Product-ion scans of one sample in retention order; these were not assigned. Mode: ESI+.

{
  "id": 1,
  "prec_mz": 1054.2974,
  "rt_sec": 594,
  "mz_values": [221.085, 281.051, 341.018, 355.069, 415.038, 429.089, 503.108, 577.127, 1037.271, 1054.294],
  "intensity_values": [12, 18, 8, 34, 7, 28, 28, 10, 13, 100]
}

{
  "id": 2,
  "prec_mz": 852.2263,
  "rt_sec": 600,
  "mz_values": [546.756, 547.767, 548.772, 549.778, 610.870, 611.877, 612.888, 613.890, 816.672, 852.226],
  "intensity_values": [2, 26, 25, 12, 3, 18, 14, 3, 2, 100]
}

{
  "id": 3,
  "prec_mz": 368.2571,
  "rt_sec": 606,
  "mz_values": [101.060, 149.025, 175.136, 193.147, 275.216, 333.276, 350.309, 351.241, 351.302, 368.259],
  "intensity_values": [47, 6, 5, 6, 6, 6, 5, 100, 4, 97]
}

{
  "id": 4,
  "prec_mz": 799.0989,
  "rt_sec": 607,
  "mz_values": [217.017, 393.040, 411.046, 523.466, 587.072, 605.075, 799.109],
  "intensity_values": [52, 4, 100, 4, 5, 36, 15]
}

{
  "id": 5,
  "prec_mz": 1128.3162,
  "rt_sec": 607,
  "mz_values": [221.085, 281.052, 295.104, 341.019, 355.070, 429.088, 503.108, 577.127, 1111.290, 1128.312],
  "intensity_values": [10, 11, 7, 6, 24, 28, 16, 6, 15, 100]
}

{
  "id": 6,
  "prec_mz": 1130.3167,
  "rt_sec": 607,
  "mz_values": [221.085, 281.052, 355.070, 356.072, 357.069, 429.089, 430.091, 431.088, 1113.291, 1130.312],
  "intensity_values": [7, 8, 18, 10, 9, 19, 12, 12, 14, 100]
}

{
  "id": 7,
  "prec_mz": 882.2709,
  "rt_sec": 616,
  "mz_values": [577.811, 578.816, 579.822, 580.826, 581.837, 609.867, 610.871, 611.878, 612.883, 882.268],
  "intensity_values": [16, 17, 13, 8, 4, 8, 9, 7, 4, 100]
}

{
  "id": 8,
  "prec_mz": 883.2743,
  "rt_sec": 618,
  "mz_values": [577.802, 578.815, 579.821, 580.827, 581.826, 609.858, 610.875, 611.874, 612.887, 883.273],
  "intensity_values": [4, 24, 22, 15, 6, 3, 10, 12, 2, 100]
}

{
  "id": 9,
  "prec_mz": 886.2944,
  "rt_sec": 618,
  "mz_values": [580.827, 581.837, 582.839, 613.891, 614.900, 886.292],
  "intensity_values": [4, 45, 3, 25, 2, 100]
}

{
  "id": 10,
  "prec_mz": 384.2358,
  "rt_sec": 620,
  "mz_values": [59.052, 117.091, 175.133, 233.175, 309.206, 366.226, 366.322, 367.270, 367.360, 384.234],
  "intensity_values": [2, 2, 2, 1, 2, 1, 1, 17, 1, 100]
}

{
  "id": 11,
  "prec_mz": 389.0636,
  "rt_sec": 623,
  "mz_values": [116.968, 134.978, 195.036, 371.055, 389.063],
  "intensity_values": [25, 3, 100, 22, 8]
}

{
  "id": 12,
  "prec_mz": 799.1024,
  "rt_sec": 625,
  "mz_values": [217.017, 411.046, 524.477, 525.477, 587.059, 605.071, 799.104],
  "intensity_values": [50, 100, 4, 6, 4, 31, 17]
}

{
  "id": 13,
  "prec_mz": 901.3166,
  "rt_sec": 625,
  "mz_values": [595.850, 596.857, 597.862, 598.869, 611.875, 612.886, 613.888, 901.312],
  "intensity_values": [2, 30, 20, 2, 1, 18, 12, 100]
}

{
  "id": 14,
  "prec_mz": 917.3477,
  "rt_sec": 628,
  "mz_values": [610.905, 611.879, 612.883, 613.889, 614.897, 914.395, 917.341],
  "intensity_values": [5, 31, 100, 79, 23, 5, 77]
}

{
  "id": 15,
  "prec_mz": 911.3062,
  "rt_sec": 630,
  "mz_values": [605.843, 606.847, 607.854, 608.860, 609.866, 610.872, 611.878, 612.885, 613.891, 911.308],
  "intensity_values": [2, 22, 25, 24, 19, 15, 11, 6, 2, 100]
}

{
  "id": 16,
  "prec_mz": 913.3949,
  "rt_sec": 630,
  "mz_values": [607.853, 608.861, 609.867, 610.873, 611.879, 612.886, 613.891],
  "intensity_values": [9, 92, 100, 87, 61, 37, 16]
}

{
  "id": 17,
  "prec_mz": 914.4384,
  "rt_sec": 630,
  "mz_values": [608.859, 609.866, 610.873, 611.878, 612.885, 613.892],
  "intensity_values": [11, 90, 100, 80, 51, 19]
}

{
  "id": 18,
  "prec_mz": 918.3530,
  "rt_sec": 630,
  "mz_values": [611.902, 612.884, 613.889, 614.897, 615.516, 615.897, 915.402, 918.347],
  "intensity_values": [7, 36, 100, 35, 5, 7, 5, 73]
}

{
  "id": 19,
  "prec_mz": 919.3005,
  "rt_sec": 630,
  "mz_values": [612.887, 613.890, 614.894, 615.902, 916.393],
  "intensity_values": [13, 78, 100, 19, 3]
}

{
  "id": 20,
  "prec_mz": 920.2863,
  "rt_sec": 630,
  "mz_values": [612.885, 613.892, 614.895, 615.898, 616.904],
  "intensity_values": [3, 43, 94, 100, 5]
}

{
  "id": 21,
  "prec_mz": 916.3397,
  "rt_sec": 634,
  "mz_values": [610.872, 611.878, 612.885, 613.891, 614.894, 916.336],
  "intensity_values": [9, 68, 63, 30, 4, 100]
}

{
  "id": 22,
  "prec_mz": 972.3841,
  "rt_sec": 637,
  "mz_values": [59.063, 551.510, 623.286, 847.529, 865.611, 907.653, 910.387, 937.707, 969.281, 972.384],
  "intensity_values": [5, 6, 4, 6, 4, 4, 4, 7, 4, 100]
}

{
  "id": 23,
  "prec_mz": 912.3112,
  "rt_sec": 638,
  "mz_values": [606.849, 606.875, 607.857, 608.858, 609.866, 610.869, 611.878, 612.884, 613.894, 912.317],
  "intensity_values": [1, 1, 16, 22, 20, 13, 9, 6, 2, 100]
}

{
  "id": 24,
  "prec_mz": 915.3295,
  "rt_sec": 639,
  "mz_values": [609.868, 610.873, 611.880, 612.884, 613.891, 915.334],
  "intensity_values": [2, 27, 28, 17, 6, 100]
}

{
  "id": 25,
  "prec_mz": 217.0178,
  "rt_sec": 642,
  "mz_values": [98.975, 111.044, 115.964, 133.973, 155.071, 157.973, 158.012, 173.080, 175.987, 217.019],
  "intensity_values": [3, 5, 4, 4, 10, 5, 3, 10, 14, 100]
}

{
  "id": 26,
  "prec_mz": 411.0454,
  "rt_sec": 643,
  "mz_values": [195.035, 217.017, 411.046],
  "intensity_values": [11, 100, 21]
}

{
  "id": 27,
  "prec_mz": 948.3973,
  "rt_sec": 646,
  "mz_values": [610.877, 611.878, 612.888, 613.898, 643.940, 644.943, 645.954, 646.968, 706.717, 948.398],
  "intensity_values": [1, 13, 12, 6, 33, 21, 9, 2, 1, 100]
}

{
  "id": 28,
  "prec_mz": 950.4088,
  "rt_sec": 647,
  "mz_values": [613.892, 614.901, 644.942, 645.948, 646.951, 950.408],
  "intensity_values": [19, 2, 3, 43, 4, 100]
}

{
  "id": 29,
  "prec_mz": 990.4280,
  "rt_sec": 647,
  "mz_values": [59.062, 195.044, 603.031, 908.779, 909.515, 909.547, 930.221, 971.973, 990.433],
  "intensity_values": [4, 1, 1, 4, 2, 3, 3, 3, 100]
}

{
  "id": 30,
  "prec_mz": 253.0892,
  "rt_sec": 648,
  "mz_values": [59.063, 116.968, 134.978, 195.036, 253.089],
  "intensity_values": [40, 64, 6, 100, 12]
}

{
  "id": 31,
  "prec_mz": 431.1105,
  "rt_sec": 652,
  "mz_values": [116.967, 195.036, 237.083, 431.112],
  "intensity_values": [14, 61, 100, 10]
}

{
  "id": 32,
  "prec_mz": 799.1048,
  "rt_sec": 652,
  "mz_values": [217.018, 411.047, 587.064, 605.077, 799.105],
  "intensity_values": [56, 100, 5, 32, 18]
}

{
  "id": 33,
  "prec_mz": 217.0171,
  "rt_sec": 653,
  "mz_values": [55.059, 98.976, 111.043, 115.964, 133.975, 155.069, 157.976, 173.081, 175.983, 217.018],
  "intensity_values": [5, 6, 9, 7, 7, 20, 8, 22, 23, 100]
}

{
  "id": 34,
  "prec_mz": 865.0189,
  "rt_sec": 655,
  "mz_values": [563.502, 565.514, 577.513, 577.534, 579.535, 591.534, 593.548, 605.535, 605.558, 847.817],
  "intensity_values": [46, 54, 18, 18, 100, 68, 25, 7, 12, 8]
}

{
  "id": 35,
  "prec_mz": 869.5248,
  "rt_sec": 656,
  "mz_values": [579.534, 580.539, 581.541, 582.544],
  "intensity_values": [13, 61, 100, 66]
}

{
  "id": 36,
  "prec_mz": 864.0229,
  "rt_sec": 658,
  "mz_values": [563.493, 564.503, 577.519, 578.517, 591.538, 592.591, 604.517, 828.842, 845.842, 846.856],
  "intensity_values": [32, 82, 33, 57, 47, 100, 47, 32, 32, 56]
}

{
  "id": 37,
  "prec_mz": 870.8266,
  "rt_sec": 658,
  "mz_values": [579.535, 580.539, 581.542, 582.545, 583.548, 870.830],
  "intensity_values": [2, 13, 36, 50, 31, 100]
}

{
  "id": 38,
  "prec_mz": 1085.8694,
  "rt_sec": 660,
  "mz_values": [195.036, 237.083, 867.826, 869.818, 871.773, 990.661, 1085.865],
  "intensity_values": [11, 100, 4, 9, 18, 5, 27]
}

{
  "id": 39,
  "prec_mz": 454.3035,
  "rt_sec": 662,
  "mz_values": [101.060, 217.018, 217.142, 259.067, 260.069, 394.153, 394.262, 413.266, 437.285, 454.300],
  "intensity_values": [16, 4, 4, 6, 11, 5, 4, 10, 3, 100]
}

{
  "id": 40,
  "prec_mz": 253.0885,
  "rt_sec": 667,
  "mz_values": [59.063, 116.968, 134.977, 195.036, 253.089],
  "intensity_values": [38, 62, 5, 100, 13]
}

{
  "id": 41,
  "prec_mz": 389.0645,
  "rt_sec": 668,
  "mz_values": [116.968, 134.978, 195.035, 371.053, 389.064],
  "intensity_values": [26, 4, 100, 19, 7]
}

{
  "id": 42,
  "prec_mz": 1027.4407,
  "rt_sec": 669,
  "mz_values": [633.927, 634.931, 635.938, 760.016, 902.335, 1027.427],
  "intensity_values": [13, 100, 10, 11, 4, 84]
}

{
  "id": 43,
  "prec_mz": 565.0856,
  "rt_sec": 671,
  "mz_values": [195.035, 310.997, 329.009, 371.055, 565.085],
  "intensity_values": [19, 4, 13, 100, 10]
}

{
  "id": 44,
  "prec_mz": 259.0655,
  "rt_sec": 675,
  "mz_values": [98.961, 98.975, 116.948, 157.974, 158.011, 198.951, 199.002, 217.016, 218.021, 259.065],
  "intensity_values": [2, 4, 2, 15, 8, 2, 4, 4, 13, 100]
}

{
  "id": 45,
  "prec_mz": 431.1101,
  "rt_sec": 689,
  "mz_values": [116.968, 134.978, 195.036, 237.083, 431.115],
  "intensity_values": [14, 4, 69, 100, 9]
}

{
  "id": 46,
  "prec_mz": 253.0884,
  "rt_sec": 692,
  "mz_values": [59.063, 116.968, 134.979, 195.036, 253.089],
  "intensity_values": [41, 61, 5, 100, 12]
}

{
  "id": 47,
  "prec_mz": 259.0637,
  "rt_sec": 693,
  "mz_values": [98.962, 98.975, 156.963, 157.974, 158.011, 198.950, 198.999, 217.018, 218.021, 259.065],
  "intensity_values": [2, 4, 1, 12, 7, 2, 4, 5, 11, 100]
}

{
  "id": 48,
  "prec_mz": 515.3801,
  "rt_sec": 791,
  "mz_values": [59.063, 195.036, 217.019, 237.082, 238.998, 454.974, 455.006, 457.109, 498.455, 515.384],
  "intensity_values": [12, 9, 5, 12, 9, 8, 16, 4, 8, 100]
}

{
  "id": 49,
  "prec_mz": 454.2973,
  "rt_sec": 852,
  "mz_values": [101.060, 217.019, 217.144, 218.019, 259.065, 260.069, 409.280, 413.263, 437.281, 454.301],
  "intensity_values": [16, 7, 3, 3, 13, 16, 4, 18, 4, 100]
}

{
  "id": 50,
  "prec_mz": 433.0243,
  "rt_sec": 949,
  "mz_values": [116.969, 195.036, 217.018, 237.082, 238.084, 239.000, 239.089, 312.975, 319.286, 416.260],
  "intensity_values": [9, 34, 36, 8, 11, 61, 100, 9, 9, 17]
}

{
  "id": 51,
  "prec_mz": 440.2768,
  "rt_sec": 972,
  "mz_values": [59.052, 87.044, 101.060, 115.076, 173.117, 203.127, 231.159, 405.283, 423.256, 423.325],
  "intensity_values": [27, 70, 38, 58, 16, 35, 21, 39, 100, 16]
}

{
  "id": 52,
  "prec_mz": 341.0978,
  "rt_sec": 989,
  "mz_values": [59.063, 99.009, 104.993, 152.061, 229.040, 259.065, 280.955, 296.297, 324.214, 341.095],
  "intensity_values": [3, 3, 4, 6, 4, 58, 12, 6, 3, 100]
}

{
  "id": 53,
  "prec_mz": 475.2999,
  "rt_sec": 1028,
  "mz_values": [239.088, 251.047, 259.065, 295.191, 307.110, 354.248, 363.172, 414.960, 419.233, 440.323],
  "intensity_values": [14, 17, 19, 27, 16, 16, 39, 32, 21, 100]
}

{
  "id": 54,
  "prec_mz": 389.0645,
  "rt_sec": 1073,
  "mz_values": [116.968, 134.978, 195.036, 371.054, 389.064],
  "intensity_values": [26, 3, 100, 20, 7]
}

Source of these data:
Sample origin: Homo sapiens
Run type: standard
Method: positive mode
Material: lipid standards
Data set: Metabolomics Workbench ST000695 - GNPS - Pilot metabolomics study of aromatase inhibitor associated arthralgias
